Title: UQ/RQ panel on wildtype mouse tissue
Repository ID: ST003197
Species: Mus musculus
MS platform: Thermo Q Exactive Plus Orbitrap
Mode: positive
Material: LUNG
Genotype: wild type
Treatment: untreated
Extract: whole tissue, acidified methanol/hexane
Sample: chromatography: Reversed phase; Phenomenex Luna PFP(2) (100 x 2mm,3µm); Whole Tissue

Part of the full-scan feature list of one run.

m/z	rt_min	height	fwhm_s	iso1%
747.586	0.10	3.7e4	4	-
815.552	0.16	2.6e4	5	-
729.420	0.18	6.3e4	1	31
625.393	0.18	3.1e4	0	-
817.466	0.18	3.0e4	1	-
708.509	0.19	5.2e4	3	55
773.543	0.19	2.6e4	4	-
815.551	0.20	2.9e4	3	-
889.579	0.20	2.4e4	4	-
718.536	0.35	3.1e4	16	-
795.570	0.36	2.3e4	4	-
738.543	0.36	2.8e4	15	49
708.514	0.36	2.3e4	1	-
703.591	0.37	5.6e4	2	-
680.483	0.37	2.8e4	5	-
696.774	0.37	2.8e4	2	-
696.110	0.37	2.7e4	2	-
732.961	0.37	2.6e4	1	-
688.768	0.37	2.4e4	2	-
752.871	0.38	5.6e4	2	-
703.774	0.38	5.2e4	2	-
696.273	0.38	4.4e4	2	114
711.280	0.38	4.3e4	2	-
667.421	0.38	3.7e4	2	61
725.789	0.38	3.3e4	2	-
689.433	0.38	3.2e4	2	66
659.751	0.38	6.8e4	2	-
681.594	0.38	6.7e4	2	75
666.922	0.38	6.4e4	2	80
689.102	0.38	5.9e4	2	-
711.117	0.38	4.4e4	2	-
744.268	0.38	4.1e4	2	-
622.730	0.38	3.3e4	2	136
734.841	0.38	3.3e4	3	-
660.084	0.38	3.2e4	2	-
681.418	0.38	3.1e4	1	-
674.923	0.38	2.4e4	2	74
703.439	0.38	2.3e4	1	137
630.399	0.38	6.7e4	2	-
674.257	0.38	6.1e4	2	46
